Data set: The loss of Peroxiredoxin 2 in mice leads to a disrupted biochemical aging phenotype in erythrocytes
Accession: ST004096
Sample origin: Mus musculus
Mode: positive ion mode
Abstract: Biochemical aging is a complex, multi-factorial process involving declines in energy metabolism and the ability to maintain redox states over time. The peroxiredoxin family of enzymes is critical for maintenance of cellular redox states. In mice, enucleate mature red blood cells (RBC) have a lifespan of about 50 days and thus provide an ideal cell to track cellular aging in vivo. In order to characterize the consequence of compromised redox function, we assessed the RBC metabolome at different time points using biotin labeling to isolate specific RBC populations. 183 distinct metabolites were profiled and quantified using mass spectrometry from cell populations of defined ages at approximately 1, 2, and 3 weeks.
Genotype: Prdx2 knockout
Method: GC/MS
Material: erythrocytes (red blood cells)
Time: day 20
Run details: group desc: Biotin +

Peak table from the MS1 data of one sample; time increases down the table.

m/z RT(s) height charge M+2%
126.2 245 8.0e4 - -
68.2 245 6.8e4 - -
171.7 245 6.5e4 - -
120.0 246 1.6e5 - -
82.2 247 6.9e4 - -
95.8 247 6.8e4 - -
110.1 247 7.1e4 - -
187.8 248 1.0e5 - -
119.3 249 6.8e4 - -
146.4 249 1.6e5 - -
209.2 249 1.3e5 - -
149.1 249 8.0e4 - -
221.1 249 7.1e4 - -
205.0 249 6.4e4 - -
191.2 249 1.5e5 - -
205.9 249 1.1e5 - -
193.1 250 1.2e5 - -
208.9 250 1.1e5 - -
189.2 250 7.9e4 - -
221.2 251 7.8e4 - -
105.1 252 6.7e4 - -
318.1 252 2.7e5 - -
225.1 252 2.1e5 1 21
319.2 252 1.0e5 - -
146.7 252 2.9e5 - -
151.1 252 6.3e4 - -
116.1 252 7.1e4 - -
133.2 252 6.4e4 - -
130.7 253 6.4e4 - -
58.1 253 1.8e5 - -
85.1 253 1.5e5 - -
173.2 253 1.2e5 - -
174.2 253 1.0e5 1 -
84.4 253 7.4e4 - -
57.1 253 6.7e4 - -
131.1 253 1.2e5 - -
190.5 254 8.1e4 - -
172.3 254 1.7e5 - -
70.1 254 8.4e4 - -
171.9 254 8.9e4 - -
187.3 254 8.2e4 - -
117.1 255 1.0e5 - -
206.3 256 1.1e5 - -
78.0 256 7.0e4 - -
170.0 256 8.9e4 - -
119.6 256 7.8e4 - -
50.4 257 6.3e4 - -
57.1 258 1.6e5 - -
84.0 258 7.3e4 - -
96.1 258 6.3e4 - -
295.2 259 1.9e5 1 -
116.1 259 7.6e4 - -
206.0 259 7.5e4 - -
205.1 259 7.6e4 - -
173.9 260 2.6e5 - -
100.0 260 1.5e5 - -
100.2 260 1.4e5 - -
170.1 261 8.5e4 - -
187.5 261 8.3e4 - -
115.2 261 6.4e4 - -
282.2 261 9.6e4 - -
189.3 261 2.0e5 - -
134.7 262 7.4e4 - -
61.1 262 3.1e5 - -
87.1 262 3.0e5 - -
132.3 262 3.0e5 - -
52.1 262 2.8e5 - -
115.0 262 2.7e5 - -
102.1 262 2.7e5 - -
189.1 262 2.4e5 - -
193.1 262 2.2e5 - -
134.1 262 2.1e5 - -
70.1 262 2.0e5 - -
86.1 262 1.9e5 - -
89.0 262 1.6e5 1 22
65.2 262 1.6e5 - -
60.1 262 1.4e5 - -
120.1 262 1.3e5 - -
56.2 262 1.1e5 - -
151.1 262 9.8e4 - -
51.1 262 8.7e4 - -
113.8 262 8.4e4 - -
53.0 262 8.4e4 - -
203.1 262 7.0e4 - -
194.2 262 6.8e4 - -
105.0 262 6.6e4 - -
135.1 262 6.3e4 - -
57.1 262 2.0e5 - -
103.1 262 1.9e5 - -
129.0 262 1.5e5 - -
144.0 262 1.2e5 - -
94.2 262 1.0e5 - -
143.1 262 7.0e4 - -
84.8 262 7.2e4 - -
93.1 262 6.4e4 - -
266.1 263 6.3e4 - -
206.7 263 2.6e5 - -
220.2 266 9.7e4 - -
103.0 266 1.5e5 - -
130.9 266 1.1e5 1 -
119.8 267 6.8e4 - -
286.4 267 7.3e4 - -
218.2 268 1.2e5 - -
271.0 268 9.8e4 - -
150.0 268 9.8e4 - -
198.2 268 7.0e4 - -
191.2 268 3.1e5 - -
76.1 268 2.8e5 - -
180.2 268 2.7e5 1 -
144.1 268 2.5e5 - -
189.2 268 2.5e5 - -
131.1 268 2.4e5 - -
70.0 268 2.4e5 - -
145.1 268 1.8e5 - -
107.0 268 1.8e5 - -
287.2 268 1.7e5 1 -
101.1 268 1.5e5 - -
152.1 268 1.4e5 1 -
151.0 268 1.3e5 - -
84.1 268 1.2e5 - -
120.1 268 1.2e5 - -
116.7 268 1.2e5 - -
63.1 268 9.4e4 - -
132.1 268 8.8e4 - -
143.3 268 8.4e4 - -
54.2 268 7.8e4 - -
197.2 268 7.5e4 - -
115.1 268 7.5e4 - -
179.1 268 7.1e4 - -
61.1 268 7.0e4 - -
221.1 268 6.8e4 - -
205.5 268 6.4e4 - -
71.1 268 2.7e5 - -
318.1 268 2.6e5 1 18
69.1 268 2.4e5 - -
177.2 268 2.3e5 - -
133.1 268 2.2e5 - -
58.1 268 2.1e5 - -
190.1 268 1.8e5 - -
55.0 268 1.7e5 - -
86.1 268 1.6e5 - -
57.1 268 1.4e5 - -
87.1 268 1.3e5 - -
60.1 268 9.6e4 - -
135.1 268 9.4e4 - -
119.1 268 9.0e4 - -
130.2 268 8.9e4 - -
117.3 268 8.7e4 - -
88.0 268 8.0e4 - -
99.1 268 7.5e4 - -
187.0 268 7.1e4 - -
96.0 268 6.8e4 - -
226.1 268 1.3e5 - -
209.1 269 9.0e4 - -
187.6 270 1.5e5 - -
267.2 271 6.5e4 - -
58.2 271 1.2e5 - -
96.1 271 7.3e4 - -
190.7 272 7.2e4 - -
187.9 274 8.2e4 - -
133.1 274 1.1e5 - -
281.5 274 9.3e4 - -
116.0 275 6.9e4 - -
119.2 275 6.4e4 - -
55.2 275 6.3e4 - -
119.8 275 1.1e5 - -
170.2 275 1.1e5 - -
96.2 275 7.4e4 - -
86.1 276 1.1e5 - -
51.3 277 6.4e4 - -
97.1 277 6.7e4 - -
56.1 277 9.2e4 - -
193.2 278 9.9e4 - -
102.3 278 8.5e4 - -
102.8 278 8.7e4 - -
163.2 279 1.5e5 - -
278.2 279 1.1e5 - -
281.4 279 7.4e4 - -
164.2 279 6.8e4 - -
133.1 279 1.6e5 1 -
70.1 279 1.2e5 - -
89.1 279 1.1e5 - -
206.7 279 2.4e5 - -
190.2 279 1.3e5 - -
78.1 280 6.3e4 - -
71.4 281 7.3e4 - -
141.8 281 1.6e5 - -
191.6 281 9.6e4 - -
203.2 282 3.1e5 1 -
206.6 282 2.5e5 - -
101.1 282 2.2e5 - -
145.9 282 1.1e5 - -
115.3 282 1.0e5 - -
151.1 282 7.6e4 - -
187.0 282 7.0e4 - -
145.2 282 2.1e5 - -
142.0 282 1.9e5 - -
103.0 282 8.6e4 - -
88.2 282 6.7e4 - -
206.3 283 1.3e5 - -
